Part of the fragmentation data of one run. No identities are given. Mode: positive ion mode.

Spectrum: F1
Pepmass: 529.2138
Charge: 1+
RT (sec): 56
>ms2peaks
501.2178: 100
337.0872: 62
193.1341: 21
309.0932: 12
70.0658: 8
432.4583: 8
237.7747: 7
274.9306: 6
284.2155: 6
103.1016: 5

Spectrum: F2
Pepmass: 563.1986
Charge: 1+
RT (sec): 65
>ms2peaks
343.0769: 100
535.2010: 21
218.8486: 18
353.0628: 12
337.0864: 10
357.0757: 7
138.8477: 6
120.9459: 6
280.8510: 5
156.1516: 5

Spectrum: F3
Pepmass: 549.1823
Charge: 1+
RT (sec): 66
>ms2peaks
343.0771: 100
521.1867: 19
219.0675: 17
353.0611: 14
371.0688: 6
303.3309: 6
52.9995: 5
116.9930: 5

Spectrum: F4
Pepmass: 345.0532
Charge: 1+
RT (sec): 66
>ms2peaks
317.0524: 100
335.0916: 27
301.0629: 11
299.0480: 10
219.0605: 8
271.0530: 7
219.0852: 4
70.0656: 4
62.9080: 3
119.1298: 3

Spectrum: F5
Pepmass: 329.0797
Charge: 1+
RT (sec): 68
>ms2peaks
301.0857: 100
319.0958: 35
285.0893: 25
329.0802: 20
267.0794: 18
311.0686: 10
283.0735: 10
301.0283: 9
84.9600: 6
303.3370: 6

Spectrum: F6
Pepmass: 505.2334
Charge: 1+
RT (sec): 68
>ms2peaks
313.1073: 100
84.9603: 49
285.1125: 28
331.1186: 18
303.1225: 16
219.0793: 14
295.0978: 10
102.9706: 6
71.9084: 4
392.6875: 4

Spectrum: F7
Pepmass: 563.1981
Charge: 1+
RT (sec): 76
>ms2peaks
343.0769: 100
535.2042: 17
353.0612: 15
337.0877: 10
219.0837: 6
371.0718: 5
325.0659: 4
343.0288: 3
297.0717: 3
193.1337: 3

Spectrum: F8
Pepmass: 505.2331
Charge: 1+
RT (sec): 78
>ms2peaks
313.1071: 100
84.9603: 60
285.1130: 34
331.1179: 29
303.1230: 18
477.2068: 12
295.0976: 8
102.9705: 7
267.1004: 6
303.3257: 5

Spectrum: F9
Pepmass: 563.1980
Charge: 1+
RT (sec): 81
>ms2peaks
343.0768: 100
535.2023: 18
353.0610: 14
337.0869: 8
371.0720: 5
325.0647: 3

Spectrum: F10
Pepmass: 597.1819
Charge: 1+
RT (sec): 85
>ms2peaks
343.0768: 100
217.0082: 18
353.0611: 17
569.1876: 16
303.3218: 11
371.0699: 8
517.2266: 6
149.0480: 6
409.3608: 6
421.8156: 6

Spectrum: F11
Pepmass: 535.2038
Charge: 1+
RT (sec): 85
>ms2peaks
343.0761: 100
315.0656: 30
535.2016: 25
303.3216: 10
507.1867: 10
325.0658: 9
361.0829: 7
454.1483: 6
185.0415: 6
177.1004: 5

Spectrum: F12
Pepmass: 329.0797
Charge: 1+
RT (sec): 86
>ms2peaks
301.0858: 100
319.0965: 44
285.0894: 11
329.0802: 11
267.0788: 10
283.0742: 10
311.0696: 7
84.9600: 6
281.0578: 3
224.9944: 3

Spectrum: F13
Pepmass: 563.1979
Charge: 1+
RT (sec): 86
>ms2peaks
343.0768: 100
535.2029: 20
353.0611: 16
337.0880: 8
371.0738: 4
325.0663: 3
193.1340: 3
327.0818: 2

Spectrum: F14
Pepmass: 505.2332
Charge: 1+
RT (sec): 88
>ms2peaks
313.1069: 100
84.9603: 71
285.1121: 45
331.1173: 28
303.1228: 21
102.9707: 12
295.0964: 8
267.1029: 6
219.0803: 4
336.1230: 4

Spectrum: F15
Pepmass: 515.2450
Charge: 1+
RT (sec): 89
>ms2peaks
515.2451: 100
497.2317: 19
341.0806: 17
469.2386: 10
219.0834: 10
219.1075: 10
451.2274: 9
68.8873: 5
295.6952: 5
473.9879: 5

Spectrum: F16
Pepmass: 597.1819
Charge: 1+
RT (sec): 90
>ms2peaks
343.0768: 100
216.9992: 16
569.1833: 13
353.0624: 11
217.0254: 10
303.3222: 8
371.0726: 7
80.0578: 4

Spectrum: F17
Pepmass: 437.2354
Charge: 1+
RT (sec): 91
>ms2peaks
437.2354: 100
218.2611: 14
244.8860: 12
234.9023: 5
303.3417: 3
409.0187: 3
140.9696: 3
391.0076: 3
381.0197: 3
251.2135: 3

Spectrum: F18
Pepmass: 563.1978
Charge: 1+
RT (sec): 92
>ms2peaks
343.0768: 100
535.2036: 17
353.0611: 16
337.0872: 8
371.0727: 5
325.0652: 4

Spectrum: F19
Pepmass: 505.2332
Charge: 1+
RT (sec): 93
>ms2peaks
313.1071: 100
84.9603: 59
285.1122: 33
331.1178: 28
303.1227: 21
295.0972: 11
102.9708: 8
267.1019: 6
217.7573: 4
336.1223: 3

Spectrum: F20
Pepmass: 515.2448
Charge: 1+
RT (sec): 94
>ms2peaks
515.2451: 100
497.2367: 23
451.2271: 15
323.1177: 9
341.0813: 9
469.2347: 9
303.3320: 8
479.2218: 7
305.1070: 6
237.0436: 6

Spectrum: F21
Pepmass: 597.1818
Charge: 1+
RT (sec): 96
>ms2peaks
343.0768: 100
353.0606: 18
569.1853: 13
219.2098: 9
371.0716: 6
325.0658: 4
343.0290: 4
517.2197: 4
288.0704: 3
303.3244: 3

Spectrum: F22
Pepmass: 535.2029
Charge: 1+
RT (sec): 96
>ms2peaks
343.0773: 100
535.2042: 22
219.1009: 17
325.0678: 7
341.0842: 5
109.1465: 5
55.9536: 4
349.7272: 4

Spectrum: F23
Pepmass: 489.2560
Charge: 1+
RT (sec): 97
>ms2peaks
297.1297: 100
315.1400: 52
287.1453: 23
219.1086: 20
269.1345: 15
193.1345: 13
251.1239: 9
489.2563: 8
479.2692: 8
167.0827: 6

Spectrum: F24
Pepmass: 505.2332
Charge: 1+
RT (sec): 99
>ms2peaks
313.1071: 100
84.9603: 65
285.1122: 39
331.1175: 27
303.1228: 21
295.0967: 10
102.9706: 8
267.1021: 6
336.1227: 2
303.3274: 2

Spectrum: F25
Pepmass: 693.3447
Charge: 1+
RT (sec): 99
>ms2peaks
501.2191: 100
303.3209: 13
360.1382: 10
193.1339: 8
249.2100: 6
66.0914: 6
363.8827: 5

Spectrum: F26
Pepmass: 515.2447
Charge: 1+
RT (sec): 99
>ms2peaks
515.2457: 100
217.0267: 23
497.2326: 16
341.0825: 11
451.2265: 11
303.3236: 10
469.2375: 9
479.2179: 9
323.1184: 7
423.2297: 6

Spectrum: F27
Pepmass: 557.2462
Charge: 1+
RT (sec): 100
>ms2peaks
365.1193: 100
309.0923: 52
217.1435: 38
193.1342: 17
501.2166: 15
303.3309: 11
383.0841: 8
70.0659: 8
313.1040: 8
331.1147: 8

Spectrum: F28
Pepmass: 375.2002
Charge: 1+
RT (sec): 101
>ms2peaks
375.2003: 100
219.1075: 17
219.0857: 11
322.2210: 6
165.0833: 6
159.8238: 6
135.0497: 5
92.0763: 5
79.0455: 5
75.0859: 5

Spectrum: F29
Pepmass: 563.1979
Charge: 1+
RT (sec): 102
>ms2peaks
343.0768: 100
217.1320: 34
535.2045: 17
341.0801: 14
353.0605: 12
301.0856: 10
303.3261: 8
371.0703: 8
325.0667: 7
75.9746: 4

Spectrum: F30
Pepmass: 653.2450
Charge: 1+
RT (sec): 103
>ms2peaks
343.0765: 100
409.1231: 28
427.1340: 19
219.1465: 9
569.1904: 6
343.0291: 4
325.0671: 4
636.9006: 3
70.1030: 2
371.7957: 2

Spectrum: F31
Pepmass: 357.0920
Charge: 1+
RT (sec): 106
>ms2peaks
343.0768: 100
217.1827: 13
329.0464: 6
217.2087: 6
303.3250: 5
318.0602: 4
245.1299: 4
297.0695: 4
199.8525: 4
227.1192: 3

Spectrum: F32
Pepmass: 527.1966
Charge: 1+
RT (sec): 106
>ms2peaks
301.0858: 100
319.0972: 42
219.1146: 10
219.0904: 8
283.0742: 6
215.2260: 4

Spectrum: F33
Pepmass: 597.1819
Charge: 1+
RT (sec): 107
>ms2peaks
343.0766: 100
353.0609: 14
569.1887: 12
371.0713: 8
325.0664: 5
327.0823: 3
342.0814: 2

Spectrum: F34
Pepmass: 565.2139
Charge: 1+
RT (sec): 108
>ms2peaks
343.0771: 100
537.2192: 18
353.0606: 17
217.1505: 14
301.0860: 5
217.1775: 5
325.0652: 4
371.0737: 3
319.2394: 3
243.0797: 3

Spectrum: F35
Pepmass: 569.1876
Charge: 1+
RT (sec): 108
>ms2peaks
343.0767: 100
217.1349: 39
569.1874: 20
303.3313: 9
341.0799: 7
546.0867: 6
57.9288: 6
337.4015: 6
345.2412: 5
447.0461: 5

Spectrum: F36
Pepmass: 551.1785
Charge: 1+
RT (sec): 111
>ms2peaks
343.0766: 100
325.0678: 11
219.0939: 10
295.0764: 6
343.0294: 5
325.1102: 5
307.1021: 3
128.1285: 3
233.1115: 3
63.8877: 3

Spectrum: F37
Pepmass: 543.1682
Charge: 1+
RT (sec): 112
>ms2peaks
317.0581: 100
318.0605: 16
299.0463: 14
303.3325: 6
300.0521: 6
271.0532: 6
70.0658: 5
131.9226: 3
90.1247: 3
233.9437: 3

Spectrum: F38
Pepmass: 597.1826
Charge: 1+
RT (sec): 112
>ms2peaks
343.0768: 100
353.0609: 16
569.1880: 12
371.0726: 3
325.0668: 3

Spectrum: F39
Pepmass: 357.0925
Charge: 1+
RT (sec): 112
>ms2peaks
343.0767: 100
217.0793: 19
217.0527: 16
329.0513: 10
303.3219: 10
91.0580: 7
287.0082: 5
153.1711: 5
198.1730: 5
310.1681: 5

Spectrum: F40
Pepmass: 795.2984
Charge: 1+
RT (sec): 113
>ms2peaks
343.0769: 100
569.1902: 34
343.1218: 6
303.3458: 4
259.8310: 4
491.6953: 3
307.0601: 3

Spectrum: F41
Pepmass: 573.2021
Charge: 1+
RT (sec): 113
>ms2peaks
301.0859: 100
319.0962: 40
329.0816: 31
218.9668: 8
283.0761: 8
347.0908: 7
345.0760: 6
301.0467: 4

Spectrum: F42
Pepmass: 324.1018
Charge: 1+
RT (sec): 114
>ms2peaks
301.0861: 100
319.0967: 40
283.0747: 9
154.0182: 4
216.9421: 3
216.9159: 3
246.0803: 2
172.0281: 2

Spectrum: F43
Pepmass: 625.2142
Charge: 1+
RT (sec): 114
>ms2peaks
343.0769: 100
381.0912: 31
219.0975: 13
399.1031: 13
381.0438: 8
547.7967: 6
303.3167: 6
407.0339: 5
303.3516: 4
156.8406: 4

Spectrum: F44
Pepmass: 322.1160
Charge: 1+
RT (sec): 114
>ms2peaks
322.1164: 100
136.0614: 10
299.0650: 4
303.3238: 4

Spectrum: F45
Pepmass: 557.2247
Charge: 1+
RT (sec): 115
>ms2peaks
313.1034: 100
303.1188: 66
331.1136: 33
219.1102: 17
321.1291: 14
285.1086: 9
313.0628: 7
240.0578: 5
278.0888: 5
249.0927: 4

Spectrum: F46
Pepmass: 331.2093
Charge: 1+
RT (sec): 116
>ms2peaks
331.2091: 100
303.1016: 24
321.1118: 10
287.1065: 3
285.0915: 2
84.9603: 2
142.0862: 2
159.0589: 2
151.0752: 1
303.3209: 1

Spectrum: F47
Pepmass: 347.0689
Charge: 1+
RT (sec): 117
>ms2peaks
319.0741: 100
139.0838: 10
219.1097: 9
258.0586: 6
219.0843: 5
217.0445: 5
196.0965: 4
303.0781: 4
129.9507: 3
125.0020: 3

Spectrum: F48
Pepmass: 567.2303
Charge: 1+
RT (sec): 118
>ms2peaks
345.0928: 100
539.2361: 20
219.1123: 14
284.0756: 6
355.0774: 5
86.0965: 4
554.4213: 4
172.9010: 4
69.9530: 4
167.1303: 4

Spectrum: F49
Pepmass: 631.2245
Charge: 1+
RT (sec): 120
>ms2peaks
391.0769: 100
409.0872: 76
299.0147: 23
210.9828: 18
603.2271: 13
300.0217: 12
285.0354: 11
303.0444: 10
373.0687: 9
272.0036: 8

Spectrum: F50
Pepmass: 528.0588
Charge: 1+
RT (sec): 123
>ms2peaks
342.9895: 100
361.0002: 74
366.0056: 36
219.0883: 12
396.9977: 10
421.0050: 8
303.3387: 8
219.1130: 7
324.9804: 6
244.9108: 5

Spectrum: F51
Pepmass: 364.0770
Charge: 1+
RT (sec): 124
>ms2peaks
364.0770: 100
235.0189: 71
228.0132: 31
341.0995: 26
218.9801: 18
359.1078: 16
346.0660: 13
279.0607: 9
336.0827: 7
136.0627: 5

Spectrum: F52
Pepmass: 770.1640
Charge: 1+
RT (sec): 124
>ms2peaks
608.1116: 100
356.0697: 87
342.9914: 21
361.0013: 15
479.0575: 14
478.0443: 12
394.0385: 11
454.0354: 11
770.1594: 10
477.0358: 8

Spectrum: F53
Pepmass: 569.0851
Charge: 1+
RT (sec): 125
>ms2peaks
342.9899: 100
361.0008: 64
366.0050: 44
217.8774: 25
396.9979: 15
324.9809: 9
385.0010: 9
273.8174: 6
152.1266: 6

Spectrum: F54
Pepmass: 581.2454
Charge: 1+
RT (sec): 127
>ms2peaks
345.0929: 100
553.2487: 24
219.1082: 13
219.0840: 9
355.0782: 6
86.0968: 6
546.5056: 6
150.8180: 5
472.9936: 5

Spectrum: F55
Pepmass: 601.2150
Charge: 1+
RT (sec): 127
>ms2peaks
345.0927: 100
573.2168: 21
218.7609: 20
303.3331: 9
284.0749: 9
123.9116: 6
289.3298: 6
120.0814: 5
410.8449: 5
191.0512: 5

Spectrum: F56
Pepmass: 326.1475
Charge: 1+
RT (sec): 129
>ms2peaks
326.1484: 100
303.1011: 90
321.1118: 32
218.9436: 13
70.0656: 7
136.0615: 7
285.0907: 6
191.1185: 5
201.1025: 4
86.0967: 3

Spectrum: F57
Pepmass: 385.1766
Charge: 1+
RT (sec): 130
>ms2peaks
385.1774: 100
251.9298: 12
219.1012: 10
303.3346: 8
255.1125: 7
219.0811: 5
357.1301: 5

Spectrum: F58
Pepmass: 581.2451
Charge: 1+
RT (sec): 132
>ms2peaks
345.0920: 100
553.2522: 29
217.0998: 14
217.0629: 13
284.0754: 9
219.0940: 9
219.1144: 8
355.0770: 7
271.0137: 5
120.0818: 5

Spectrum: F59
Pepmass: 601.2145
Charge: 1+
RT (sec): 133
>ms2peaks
345.0926: 100
573.2175: 14
218.7622: 11
284.0756: 5
359.1030: 3
329.1691: 3
331.8245: 3
318.9128: 3

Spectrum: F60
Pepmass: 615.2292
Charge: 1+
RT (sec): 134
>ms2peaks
345.0919: 100
359.1079: 90
587.2341: 26
298.0908: 8
284.0756: 7
369.0883: 5
120.0807: 5
303.3329: 3
266.0681: 3
100.0188: 3

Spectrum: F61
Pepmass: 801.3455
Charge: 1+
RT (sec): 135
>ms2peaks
345.0925: 100
573.2200: 29
217.2244: 19
284.0764: 10
303.3362: 4
555.2141: 3
182.9889: 3
122.9726: 3
331.1294: 3
344.0963: 3

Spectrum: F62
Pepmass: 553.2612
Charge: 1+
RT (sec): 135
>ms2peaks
553.2603: 100
535.2500: 20
345.0933: 18
343.0981: 16
219.0960: 10
401.1404: 10
419.1463: 7
325.1358: 3
282.0800: 3
372.1839: 3

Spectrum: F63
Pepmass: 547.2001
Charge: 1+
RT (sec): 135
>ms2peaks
319.0743: 100
216.9124: 40
320.0767: 29
303.1013: 10
303.3441: 7
525.1200: 6
301.0639: 6
140.9973: 5
174.1449: 4
319.1106: 4

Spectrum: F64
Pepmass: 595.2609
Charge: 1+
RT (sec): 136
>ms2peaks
359.1073: 100
567.2662: 34
219.1064: 20
298.0927: 10
387.0975: 7
505.4775: 5
242.7810: 5

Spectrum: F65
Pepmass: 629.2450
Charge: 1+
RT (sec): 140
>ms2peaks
359.1077: 100
393.0928: 38
216.8719: 11
216.9191: 11
216.9622: 9
601.2520: 9
303.3324: 9
598.7650: 8
270.9202: 7
375.0828: 7

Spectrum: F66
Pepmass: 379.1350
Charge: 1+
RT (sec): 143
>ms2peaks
379.1355: 100
217.8841: 35
356.1260: 34
216.0760: 30
351.1024: 27
217.0836: 26
165.0246: 24
300.9774: 21
164.0164: 20
185.0423: 11

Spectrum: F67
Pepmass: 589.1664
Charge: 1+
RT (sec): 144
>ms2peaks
353.0137: 100
362.9974: 49
381.0092: 47
307.0093: 32
337.0184: 22
561.1713: 20
335.0014: 10
381.1487: 9
303.3187: 8
292.1770: 7

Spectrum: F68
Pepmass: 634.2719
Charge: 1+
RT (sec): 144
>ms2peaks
398.1192: 100
380.1079: 21
130.0654: 12
219.1184: 10
362.0981: 7
408.1008: 6
219.0930: 5
291.0201: 4
250.8593: 4
323.1238: 4

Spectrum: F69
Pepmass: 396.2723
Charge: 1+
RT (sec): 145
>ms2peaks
396.2724: 100
373.1032: 12
368.0759: 8
326.9935: 3
203.1175: 3
324.0165: 3
55.9743: 3
70.0814: 3
154.9059: 3

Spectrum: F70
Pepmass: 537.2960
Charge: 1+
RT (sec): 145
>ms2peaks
329.1382: 100
84.9602: 73
301.1445: 52
319.1533: 47
347.1494: 35
102.9704: 12
283.1326: 11
319.0987: 8
311.1249: 7
303.3391: 7

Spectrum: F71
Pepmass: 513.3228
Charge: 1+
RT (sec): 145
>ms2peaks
513.3246: 100
219.1043: 25
495.3117: 23
477.2965: 9
92.0077: 7
140.9576: 7
367.1748: 6
219.1253: 6
61.9698: 5

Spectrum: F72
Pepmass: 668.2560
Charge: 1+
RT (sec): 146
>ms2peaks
398.1188: 100
380.1079: 19
219.0989: 15
130.0654: 10
359.1092: 10
362.0954: 7
408.1022: 6
432.1041: 5
446.1593: 4
605.8397: 4

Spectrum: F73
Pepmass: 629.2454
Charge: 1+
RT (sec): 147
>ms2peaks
359.1081: 100
601.2480: 20
219.1022: 13
298.0926: 10
393.0926: 9
359.0586: 6
375.0830: 4
303.3355: 4
302.0381: 3
158.1759: 3

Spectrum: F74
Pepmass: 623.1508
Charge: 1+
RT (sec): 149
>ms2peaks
353.0129: 100
381.0081: 50
359.1079: 49
362.9971: 48
307.0061: 28
595.1528: 26
337.0176: 20
303.3239: 18
335.0016: 9
199.1775: 7

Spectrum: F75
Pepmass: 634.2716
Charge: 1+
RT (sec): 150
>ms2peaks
398.1187: 100
380.1082: 28
408.1039: 12
362.0984: 12
219.1158: 9
219.1402: 9
130.0656: 7
588.2683: 6
61.0244: 5
231.7774: 5

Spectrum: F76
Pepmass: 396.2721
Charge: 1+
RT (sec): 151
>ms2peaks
396.2723: 100
368.0771: 12
373.1039: 10
326.9991: 4
75.9807: 3

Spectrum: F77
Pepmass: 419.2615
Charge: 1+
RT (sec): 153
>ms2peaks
419.2629: 100
218.2550: 10
242.7975: 6
58.0299: 5

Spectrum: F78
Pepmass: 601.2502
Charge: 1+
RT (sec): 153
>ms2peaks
359.1082: 100
601.2454: 18
298.0919: 15
303.3270: 6
82.0083: 5
331.7602: 5
459.8575: 5
124.0386: 5

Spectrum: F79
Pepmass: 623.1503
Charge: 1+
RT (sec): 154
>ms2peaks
353.0134: 100
381.0081: 36
362.9969: 33
359.1081: 33
307.0075: 28
337.0192: 22
595.1564: 21
335.0025: 9
298.0908: 6
319.0051: 4

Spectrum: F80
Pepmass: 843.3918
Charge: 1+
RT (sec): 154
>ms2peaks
359.1079: 100
601.2507: 33
298.0913: 13
358.1144: 5
280.0811: 5
303.3470: 4
304.1017: 3
303.3116: 3
112.0078: 2

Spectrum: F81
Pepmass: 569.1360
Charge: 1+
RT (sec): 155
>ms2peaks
333.0892: 100
345.0276: 31
218.9344: 13
272.0735: 9
363.0366: 7
333.0439: 6
315.0788: 5
276.0168: 5
478.0824: 4
62.8959: 3

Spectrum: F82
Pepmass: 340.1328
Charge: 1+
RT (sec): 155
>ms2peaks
317.1171: 100
335.1282: 41
299.1062: 7
84.9603: 4
247.1004: 4
147.0989: 4
86.0971: 4
317.0749: 4
312.0275: 3
260.0458: 3

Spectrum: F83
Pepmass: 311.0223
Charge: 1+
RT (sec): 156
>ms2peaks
279.2069: 100
193.1695: 30
311.0232: 20
298.9999: 17
303.3175: 5
87.0445: 5
179.1617: 4
237.1595: 4
303.3525: 4
162.8427: 4

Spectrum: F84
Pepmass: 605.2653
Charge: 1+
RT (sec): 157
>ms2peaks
317.1170: 100
335.1273: 54
345.1119: 33
344.9621: 13
363.1230: 11
427.4374: 6
104.9197: 5
161.8429: 4
79.9839: 4

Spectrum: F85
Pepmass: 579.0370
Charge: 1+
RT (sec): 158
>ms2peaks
579.0370: 100
342.9898: 86
361.0001: 59
303.3177: 5
367.2305: 5
129.1721: 5
337.7824: 4

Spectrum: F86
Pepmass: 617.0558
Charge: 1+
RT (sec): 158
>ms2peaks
353.0138: 100
381.0082: 53
218.1081: 45
362.9981: 41
307.0080: 25
337.0180: 19
303.3324: 11
335.0029: 9
89.0516: 8
293.8410: 8

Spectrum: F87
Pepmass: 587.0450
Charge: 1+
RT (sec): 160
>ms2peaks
350.9968: 100
587.0447: 85
351.1016: 19
303.3211: 8
303.3534: 7
70.0658: 5
117.9914: 5

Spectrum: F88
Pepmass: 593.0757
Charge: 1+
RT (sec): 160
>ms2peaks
339.0176: 100
357.0294: 44
311.0232: 36
329.0345: 31
84.9604: 27
578.0276: 7
303.3151: 4
380.0415: 4
303.3495: 4

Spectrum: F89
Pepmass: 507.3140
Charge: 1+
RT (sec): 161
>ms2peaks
507.3144: 100
219.1153: 15
357.0770: 6
303.3138: 6
253.0469: 6
83.9290: 4
218.1811: 4

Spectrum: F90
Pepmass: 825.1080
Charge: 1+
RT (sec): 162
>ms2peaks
589.0610: 100
307.0078: 47
353.0135: 36
571.0494: 11
335.0028: 6
303.3118: 4
303.3508: 3
797.7904: 2
588.0647: 2
255.0645: 2

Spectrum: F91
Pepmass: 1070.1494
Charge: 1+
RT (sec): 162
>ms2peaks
563.0421: 100
581.0526: 23
326.9957: 16
312.9803: 14
330.9906: 13
340.9753: 8
303.3421: 7

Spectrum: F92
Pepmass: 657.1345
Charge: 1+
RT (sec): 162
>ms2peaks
353.0131: 100
381.0086: 48
393.0913: 40
362.9986: 35
307.0085: 24
629.1354: 23
337.0186: 19
375.0830: 18
302.0381: 15
335.0059: 7

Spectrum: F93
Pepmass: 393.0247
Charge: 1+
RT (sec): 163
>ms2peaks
393.0256: 100
178.0321: 69
179.0401: 62
314.9934: 36
162.0379: 18
333.0040: 16
302.9922: 15
351.0996: 15
365.0788: 14
219.0974: 13

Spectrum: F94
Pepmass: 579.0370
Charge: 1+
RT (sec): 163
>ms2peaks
579.0373: 100
342.9896: 89
361.0002: 68
345.0246: 7
303.3448: 6
547.3229: 5
303.3116: 5
107.0211: 5

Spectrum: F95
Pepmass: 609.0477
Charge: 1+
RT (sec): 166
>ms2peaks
609.0476: 100
342.9899: 63
361.0003: 51
594.0241: 17
218.9960: 15
343.0330: 5
324.9827: 4
525.7432: 4
342.0553: 3
68.0244: 3

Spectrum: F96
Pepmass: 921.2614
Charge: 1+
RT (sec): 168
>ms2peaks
645.1348: 100
350.9983: 86
445.0150: 67
627.1209: 29
550.0475: 16
303.3169: 11
599.1266: 7
350.9526: 6
609.1131: 6
623.5404: 6

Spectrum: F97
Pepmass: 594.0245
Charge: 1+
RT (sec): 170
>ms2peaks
594.0246: 100
342.9909: 14
361.0021: 8
66.0014: 4
62.9123: 3
78.0129: 3

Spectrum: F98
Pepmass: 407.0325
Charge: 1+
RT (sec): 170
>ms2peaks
342.9898: 100
361.0006: 70
366.0068: 24
350.9952: 11
324.9800: 10
352.9789: 5
343.0380: 4
364.9874: 4
198.0447: 3
55.9551: 3

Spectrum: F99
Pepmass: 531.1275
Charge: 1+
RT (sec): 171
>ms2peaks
441.0957: 100
531.1264: 37
218.7620: 27
113.0210: 16
263.0571: 7
285.0381: 7
423.0833: 6
233.0491: 6
250.2195: 6
59.0617: 5

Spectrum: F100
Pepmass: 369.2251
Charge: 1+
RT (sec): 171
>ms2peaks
369.2246: 100
327.0773: 11
364.0023: 10
350.9989: 9
345.0307: 5
345.9939: 4
136.0621: 3
280.2417: 2
166.9147: 2

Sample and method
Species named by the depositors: Staphylococcus
MS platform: Q Exactive HF
Study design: Butanol-extracted peptides from bacterial culture supernatants of Staphylococcus were analysed by non-targeted LC-MS/MS. The design includes heterologous expression of an antimicrobial peptide gene cluster and knockouts of individual cluster genes, plus cultures in different media.
Preparation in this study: Butanol extraction of culture supernatant; LC-MS/MS on Q Exactive HF.
Project: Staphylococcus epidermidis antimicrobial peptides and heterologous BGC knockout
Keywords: Antimicrobial Peptides, Non-targeted Metabolomics
